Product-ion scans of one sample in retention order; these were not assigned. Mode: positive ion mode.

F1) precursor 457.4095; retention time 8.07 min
235.108 999 / 236.139 119 / 439.159 150
441.196 54

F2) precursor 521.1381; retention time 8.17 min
207.120 57 / 233.114 73 / 251.118 856
252.110 179 / 257.075 153 / 269.106 999
270.101 174 / 273.080 47 / 287.013 727
288.038 116 / 423.215 87 / 435.138 99
435.313 43 / 441.165 58 / 477.143 804
478.150 210 / 501.198 107 / 502.189 43
503.157 124 / 505.226 40

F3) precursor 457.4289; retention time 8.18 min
189.101 94 / 205.082 105 / 233.144 176
235.094 999 / 236.093 164 / 251.080 272
279.095 94 / 323.133 130 / 363.203 113
369.132 114 / 401.162 190 / 411.122 343
412.166 85 / 413.198 259 / 414.240 129
421.205 296 / 422.202 154 / 423.191 86
438.134 112 / 439.213 809 / 440.199 173
441.154 97

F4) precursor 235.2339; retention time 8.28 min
131.081 146 / 133.123 69 / 135.067 72
139.077 44 / 141.053 64 / 144.104 67
147.130 250 / 149.047 52 / 157.081 195
159.104 936 / 161.060 61 / 175.100 407
176.126 412 / 179.013 72 / 185.082 194
189.085 572 / 191.112 999 / 193.082 99
203.036 679 / 207.120 241 / 217.102 201

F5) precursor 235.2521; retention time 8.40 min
117.154 43 / 119.160 62 / 131.045 123
133.153 54 / 139.070 69 / 144.057 53
147.148 190 / 151.133 43 / 157.051 126
159.101 999 / 161.112 80 / 175.090 374
176.112 429 / 179.092 78 / 185.089 163
189.099 557 / 191.122 964 / 193.056 107
203.057 544 / 205.064 53 / 207.078 305
217.063 221

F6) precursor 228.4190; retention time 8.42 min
192.053 999 / 200.986 102 / 209.116 797

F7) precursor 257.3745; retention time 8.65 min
100.022 124 / 104.990 170 / 127.052 166
131.176 130 / 134.928 281 / 143.178 284
155.990 385 / 169.147 713 / 173.022 544
195.178 414 / 196.962 999 / 197.121 177
233.741 180 / 237.109 499 / 238.209 143

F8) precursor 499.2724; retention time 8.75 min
203.124 109 / 207.095 65 / 231.146 89
235.103 618 / 236.051 94 / 251.083 74
257.184 56 / 263.061 52 / 265.112 82
301.044 107 / 302.066 56 / 365.267 68
383.269 184 / 437.266 89 / 453.170 112
455.234 123 / 463.216 502 / 464.229 183
479.210 105 / 481.201 999 / 482.221 302
483.138 91

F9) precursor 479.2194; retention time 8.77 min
243.089 143 / 245.064 242 / 257.074 999
258.064 147 / 259.103 45 / 268.306 60
377.139 64 / 379.963 55 / 435.267 77
443.257 62 / 459.244 197 / 460.252 92
461.203 95 / 463.222 142

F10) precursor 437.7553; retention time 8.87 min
161.072 154 / 251.083 273 / 273.207 122
279.133 200 / 283.112 333 / 285.200 229
303.106 267 / 317.135 147 / 320.336 138
321.233 129 / 365.224 149 / 375.091 138
379.160 132 / 391.229 291 / 393.224 488
401.167 204 / 403.312 331 / 410.321 127
418.213 341 / 419.195 999 / 420.156 303
421.228 852

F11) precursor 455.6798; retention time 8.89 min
159.089 147 / 175.129 127 / 179.049 131
223.013 127 / 235.126 999 / 241.119 175
273.079 196 / 281.105 132 / 329.128 133
391.122 124 / 393.203 176 / 403.210 114
409.213 155 / 411.102 156 / 413.159 119
419.224 223 / 420.285 151 / 421.190 236
436.297 299 / 437.227 925 / 438.164 229
439.241 686

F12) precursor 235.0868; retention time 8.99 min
131.057 277 / 139.057 160 / 144.058 123
147.096 496 / 151.093 166 / 157.119 386
159.110 859 / 161.066 214 / 165.093 119
167.030 111 / 175.040 572 / 176.091 329
179.099 226 / 185.049 528 / 189.112 903
191.138 999 / 193.103 291 / 201.029 141
203.091 571 / 205.076 147 / 207.113 399
217.058 125

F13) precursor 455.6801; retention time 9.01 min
185.053 56 / 189.084 86 / 203.054 77
207.077 59 / 221.094 89 / 225.099 84
231.114 67 / 235.085 999 / 236.084 102
249.019 62 / 259.093 58 / 261.023 54
318.297 171 / 403.207 70 / 412.241 70
419.160 60 / 420.172 70 / 421.230 324
436.219 141 / 437.215 485 / 438.203 133
439.228 507

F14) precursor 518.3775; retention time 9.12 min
184.055 999 / 499.104 41 / 500.282 779
501.283 218 / 502.337 59

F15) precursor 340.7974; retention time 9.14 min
186.207 680 / 187.141 100 / 191.075 61
197.928 47 / 200.173 999 / 201.191 179
218.976 96 / 223.030 43 / 233.151 69
246.251 60 / 251.011 63 / 284.272 59
303.258 66 / 304.230 100 / 315.092 53
321.170 653 / 322.247 154 / 323.105 47

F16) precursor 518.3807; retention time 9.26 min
184.041 327 / 233.065 63 / 235.073 51
421.288 76 / 431.299 44 / 457.177 46
499.214 141 / 500.272 999 / 501.236 290
502.241 44

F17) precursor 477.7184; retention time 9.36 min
243.027 166 / 245.064 126 / 257.066 999
258.074 160 / 433.115 142 / 434.156 70
435.163 81 / 458.321 270 / 459.327 80
461.163 46

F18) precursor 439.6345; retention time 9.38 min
161.087 600 / 173.053 102 / 201.087 91
205.103 169 / 233.100 580 / 245.215 92
323.076 99 / 363.211 281 / 364.103 122
369.103 104 / 382.101 110 / 395.202 700
396.241 144 / 404.078 105 / 405.334 132
407.152 156 / 420.261 289 / 420.799 96
421.187 999 / 422.234 362 / 422.995 92
423.274 429

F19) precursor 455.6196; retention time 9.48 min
191.129 53 / 203.063 164 / 207.081 51
235.116 999 / 236.100 181 / 269.136 41
287.085 89 / 301.176 52 / 329.150 72
377.133 43 / 379.205 49 / 395.155 41
411.186 131 / 419.225 56 / 437.145 282
438.175 95 / 439.230 74

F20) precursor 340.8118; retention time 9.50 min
155.158 999 / 156.164 114 / 186.198 445

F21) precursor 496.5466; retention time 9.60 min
236.127 106 / 478.339 999 / 479.299 294
480.273 45

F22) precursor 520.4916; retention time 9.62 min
184.055 999 / 185.030 60 / 502.307 909
503.246 234

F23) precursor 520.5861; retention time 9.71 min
184.048 999 / 185.016 92 / 286.998 46
502.296 914 / 503.307 313 / 504.299 44

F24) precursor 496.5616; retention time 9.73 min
236.117 117 / 478.346 999 / 479.286 399
480.311 71

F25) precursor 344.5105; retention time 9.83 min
252.303 55 / 270.210 43 / 282.309 532
283.350 190 / 300.304 999 / 301.356 254
308.279 127 / 326.261 474 / 327.403 97

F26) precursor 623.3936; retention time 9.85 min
262.933 62 / 299.197 175 / 331.317 58
348.063 55 / 349.124 999 / 354.083 68
355.068 83 / 419.173 536 / 423.218 56
456.318 49 / 468.053 87 / 469.140 461
512.522 51 / 551.140 82 / 576.169 72
577.207 153 / 586.444 49 / 604.344 267
605.154 150 / 605.388 54 / 606.131 104
621.367 668

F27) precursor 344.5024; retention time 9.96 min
186.212 396 / 188.203 49 / 202.162 88
240.189 270 / 241.274 61 / 244.922 84
265.201 48 / 266.273 83 / 282.223 539
285.169 105 / 296.208 98 / 297.201 107
300.292 999 / 301.253 111 / 308.206 145
308.359 69 / 325.188 235 / 326.261 835
327.250 216 / 332.205 103 / 333.169 64
342.250 118

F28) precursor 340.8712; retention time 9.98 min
113.123 46 / 149.155 63 / 151.057 65
155.125 769 / 156.162 61 / 163.038 43
177.126 49 / 186.177 641 / 187.175 62
189.149 90 / 215.076 49 / 217.007 83
217.269 61 / 219.033 999 / 219.985 46
223.084 100 / 261.076 53 / 296.241 358
303.186 47 / 321.182 726 / 322.188 271
323.095 176

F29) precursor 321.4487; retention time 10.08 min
105.131 58 / 109.060 98 / 123.074 88
137.085 53 / 149.044 76 / 159.103 81
167.082 60 / 179.116 999 / 180.165 121
191.086 119 / 205.088 84 / 215.073 57
229.058 52 / 235.167 56 / 243.240 57
247.127 138 / 253.226 140 / 261.113 57
265.176 669 / 266.179 76 / 303.174 606
304.142 103

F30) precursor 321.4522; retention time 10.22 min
123.140 143 / 137.087 61 / 145.058 79
157.037 56 / 159.072 145 / 165.079 59
167.126 66 / 179.135 999 / 180.119 91
191.080 69 / 193.159 86 / 201.115 92
205.137 69 / 215.059 79 / 223.130 70
251.072 80 / 261.044 154 / 265.133 494
266.097 195 / 275.287 59 / 303.206 619
304.257 94

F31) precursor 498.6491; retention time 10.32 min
236.134 103 / 480.348 999 / 481.321 308
482.365 50

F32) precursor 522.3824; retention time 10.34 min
184.038 999 / 434.295 120 / 504.296 738
505.337 307

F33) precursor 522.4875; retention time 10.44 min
184.035 699 / 503.259 61 / 504.291 999
505.298 279

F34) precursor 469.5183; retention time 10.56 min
142.025 45 / 157.097 44 / 161.054 41
169.050 62 / 191.116 46 / 203.077 64
212.143 177 / 225.127 77 / 233.140 47
235.119 999 / 236.083 115 / 269.102 41
283.140 106 / 301.138 207 / 302.150 65
425.229 134 / 450.347 86 / 451.329 65
453.199 62

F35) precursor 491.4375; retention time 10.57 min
257.061 999 / 258.059 168 / 447.191 100

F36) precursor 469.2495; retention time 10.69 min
194.112 108 / 195.048 55 / 212.159 999
213.147 133 / 233.062 213 / 234.178 52
235.098 455 / 236.184 51 / 282.267 93
283.144 76 / 300.256 157 / 301.118 46
391.259 46 / 410.363 123 / 413.112 52
425.325 63 / 426.258 64 / 449.194 94
450.328 336 / 451.290 279 / 452.274 201
467.227 158

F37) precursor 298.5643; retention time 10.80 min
130.928 159 / 165.053 470 / 169.053 306
211.241 290 / 224.116 401 / 262.208 158
268.302 81 / 270.335 179 / 270.867 139
274.991 311 / 279.271 999 / 280.228 431

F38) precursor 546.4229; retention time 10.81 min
255.159 132 / 315.127 43 / 362.166 46
377.334 65 / 465.173 41 / 467.330 43
483.328 68 / 492.207 46 / 493.215 50
498.251 48 / 499.213 46 / 510.288 92
511.225 220 / 512.113 49 / 528.290 134
529.230 999 / 530.249 365

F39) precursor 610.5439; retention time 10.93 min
480.352 636 / 481.336 208 / 498.338 999
499.353 277

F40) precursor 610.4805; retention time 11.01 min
480.380 374 / 481.325 129 / 498.375 999
499.390 279

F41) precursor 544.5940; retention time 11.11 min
175.074 68 / 269.193 48 / 377.289 999
378.300 353 / 393.319 155 / 411.295 198
510.315 46 / 511.340 63

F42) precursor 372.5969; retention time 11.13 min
120.148 184 / 147.055 223 / 246.886 111
258.954 454 / 261.083 92 / 268.216 207
283.195 197 / 287.044 106 / 309.179 104
311.280 150 / 326.369 93 / 328.316 244
329.317 104 / 331.040 125 / 335.181 263
343.177 77 / 348.650 172 / 351.084 78
353.258 999 / 354.262 296 / 354.946 101
355.155 81

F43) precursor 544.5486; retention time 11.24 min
175.089 151 / 199.119 104 / 255.254 105
275.156 95 / 309.188 107 / 377.309 957
378.295 274 / 393.237 139 / 394.353 114
411.332 184 / 412.250 96 / 498.238 145
499.213 212 / 509.266 189 / 511.238 102
516.225 114 / 525.370 293 / 526.236 380
527.164 227 / 527.377 99 / 528.215 999
529.255 442

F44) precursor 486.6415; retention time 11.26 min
230.100 999 / 231.129 292 / 232.175 224
235.084 289 / 267.167 184 / 300.183 201
319.119 389 / 359.177 224 / 407.211 340
423.293 319 / 429.355 229 / 440.239 208
441.151 334 / 449.266 294 / 450.302 169
451.364 288 / 467.232 966 / 468.346 712
469.188 804 / 469.367 266 / 470.208 346
476.297 272

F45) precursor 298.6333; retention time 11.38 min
109.052 95 / 139.116 257 / 179.021 202
186.928 148 / 187.184 165 / 195.178 173
210.086 164 / 234.051 153 / 237.083 97
238.084 457 / 241.147 323 / 251.177 110
261.147 671 / 263.303 171 / 268.250 999
273.959 359 / 279.048 493 / 280.303 361
283.959 604

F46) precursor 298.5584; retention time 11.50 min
119.115 128 / 133.084 164 / 135.112 134
149.018 238 / 165.022 145 / 166.803 142
183.178 304 / 186.178 144 / 189.053 436
198.084 211 / 223.116 242 / 247.115 171
253.084 126 / 255.147 323 / 261.303 169
263.121 215 / 270.245 318 / 271.303 180
278.929 182 / 279.194 939 / 280.272 999
281.116 281

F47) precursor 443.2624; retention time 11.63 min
231.092 156 / 249.165 289 / 250.262 82
277.216 88 / 283.179 126 / 287.252 83
299.111 158 / 301.120 199 / 339.136 89
377.156 86 / 385.258 95 / 397.326 282
399.307 108 / 405.261 122 / 406.203 84
407.254 388 / 408.249 154 / 413.288 94
423.255 514 / 424.297 445 / 425.269 999
426.246 427

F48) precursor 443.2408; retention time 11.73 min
207.115 71 / 231.148 77 / 249.066 86
261.068 304 / 283.152 121 / 299.178 152
301.101 177 / 311.269 691 / 317.156 99
323.249 82 / 325.290 230 / 355.187 114
379.256 127 / 389.274 100 / 397.247 199
405.220 96 / 407.270 437 / 409.236 103
423.299 506 / 424.394 284 / 425.265 999
426.247 312

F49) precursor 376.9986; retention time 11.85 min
131.041 94 / 133.138 118 / 157.109 270
159.097 103 / 171.122 138 / 185.119 96
195.096 321 / 197.108 142 / 199.112 97
209.122 211 / 211.126 220 / 213.138 116
239.174 102 / 249.104 479 / 251.157 999
252.126 133 / 253.209 198 / 263.130 95
291.206 131 / 293.169 354 / 307.206 173
321.230 120

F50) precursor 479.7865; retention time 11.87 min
353.188 320 / 354.143 71 / 355.175 490
371.165 999 / 372.182 305 / 405.189 44
421.221 56 / 461.319 126 / 462.322 62
463.248 85

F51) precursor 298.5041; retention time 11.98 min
158.053 137 / 205.021 200 / 227.272 144
235.960 119 / 236.225 366 / 238.960 159
245.052 315 / 253.116 320 / 256.240 262
279.115 354 / 280.041 999 / 288.959 300
296.272 458

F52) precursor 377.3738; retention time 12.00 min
157.149 207 / 171.127 146 / 195.078 668
199.096 214 / 223.045 204 / 225.085 115
249.102 603 / 250.121 241 / 251.136 999
252.202 178 / 253.152 191 / 265.167 134
279.227 132 / 283.225 238 / 293.172 610
293.331 126 / 294.187 158 / 297.177 145
307.153 194 / 333.291 222 / 357.224 146
358.214 113

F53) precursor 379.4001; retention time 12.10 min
143.131 143 / 145.104 344 / 157.088 173
159.125 204 / 185.135 203 / 187.127 179
199.033 136 / 201.108 155 / 211.119 135
213.151 210 / 239.118 188 / 253.141 999
254.103 250 / 267.116 139 / 269.121 147
271.177 243 / 281.129 140 / 283.210 155
295.223 746 / 309.274 906 / 310.240 303
323.195 281

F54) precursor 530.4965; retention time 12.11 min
272.209 41 / 281.161 108 / 295.179 111
297.204 42 / 305.213 107 / 314.115 87
322.056 64 / 323.212 347 / 324.206 94
448.213 55 / 449.246 45 / 460.310 52
462.204 999 / 463.235 264 / 495.241 105
512.288 635 / 513.258 529 / 514.202 114

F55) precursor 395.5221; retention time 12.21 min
185.145 52 / 229.193 46 / 241.188 90
251.156 261 / 252.084 67 / 253.179 130
269.189 263 / 270.217 72 / 271.194 97
283.234 60 / 293.202 384 / 294.205 71
297.223 71 / 307.260 200 / 308.220 60
311.201 999 / 312.161 142 / 325.206 181
335.230 75 / 337.234 50 / 377.275 784
378.286 210

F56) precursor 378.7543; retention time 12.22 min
131.051 54 / 142.119 57 / 145.026 53
155.043 57 / 157.068 519 / 159.132 696
160.094 52 / 171.108 999 / 172.126 78
183.050 176 / 185.139 165 / 197.108 324
198.127 70 / 199.094 96 / 211.130 116
223.087 70 / 237.081 52 / 251.093 213
252.221 58 / 253.148 407 / 293.179 221
295.137 87

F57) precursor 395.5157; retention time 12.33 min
199.115 68 / 237.099 68 / 241.121 117
251.165 254 / 253.236 100 / 265.172 82
269.172 296 / 271.183 88 / 283.193 56
293.242 407 / 297.269 50 / 299.247 49
307.207 157 / 311.164 999 / 312.202 51
321.185 51 / 325.184 254 / 335.247 143
337.227 63 / 376.237 47 / 377.282 845
378.326 91

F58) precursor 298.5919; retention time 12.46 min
106.053 270 / 125.084 145 / 129.062 142
143.146 275 / 147.017 158 / 183.207 310
185.084 744 / 187.116 287 / 195.053 376
200.991 376 / 204.147 239 / 214.958 121
227.087 522 / 237.272 156 / 239.147 263
254.858 977 / 261.104 604 / 262.085 317
266.990 574 / 268.291 254 / 269.021 265
279.268 999

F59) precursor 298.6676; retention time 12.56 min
131.021 154 / 139.084 112 / 162.116 176
166.803 168 / 171.083 294 / 175.021 199
187.116 216 / 195.082 112 / 211.178 147
215.053 331 / 225.928 145 / 240.254 445
255.084 372 / 265.147 138 / 268.224 153
270.271 282 / 278.868 508 / 280.084 182
281.146 272 / 282.273 797 / 287.771 116
296.836 999

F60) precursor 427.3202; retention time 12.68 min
231.097 96 / 232.118 52 / 233.158 65
243.050 53 / 267.151 115 / 285.175 170
301.152 102 / 303.170 87 / 309.259 111
311.248 70 / 315.113 59 / 325.161 61
339.187 70 / 343.196 59 / 391.285 183
392.296 82 / 393.271 53 / 407.305 100
408.196 117 / 408.412 71 / 409.272 999
410.291 319

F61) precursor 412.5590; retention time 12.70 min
191.195 54 / 215.039 40 / 233.248 43
251.196 133 / 255.148 46 / 267.176 65
269.171 217 / 285.107 85 / 287.172 100
299.173 58 / 323.225 73 / 335.154 54
341.132 43 / 365.267 84 / 375.308 161
383.298 112 / 393.250 999 / 394.226 342
395.318 127

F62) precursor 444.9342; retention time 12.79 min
239.150 94 / 257.150 141 / 267.181 120
283.174 242 / 285.159 453 / 286.095 74
303.131 53 / 311.201 80 / 321.191 62
323.291 51 / 325.252 108 / 339.170 142
363.265 105 / 381.241 185 / 391.254 158
399.304 140 / 407.183 103 / 409.297 999
410.298 267 / 425.221 86 / 427.299 345
428.289 50

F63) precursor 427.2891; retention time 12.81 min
213.136 73 / 225.096 75 / 244.222 113
267.141 93 / 283.109 152 / 285.177 542
286.201 74 / 300.285 70 / 301.126 170
303.188 77 / 309.232 164 / 315.069 71
324.326 74 / 365.160 90 / 380.289 78
381.285 115 / 391.198 104 / 393.320 105
407.244 806 / 408.290 400 / 409.273 999
410.289 414

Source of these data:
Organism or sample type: Fungi
Acquired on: amaZon X
Preparation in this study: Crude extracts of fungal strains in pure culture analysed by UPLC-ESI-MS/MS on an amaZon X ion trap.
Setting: root endosphere isolate
Method: UPLC-ESI-MS/MS, amaZon X
Material: crude extract of pure fungal culture
Study: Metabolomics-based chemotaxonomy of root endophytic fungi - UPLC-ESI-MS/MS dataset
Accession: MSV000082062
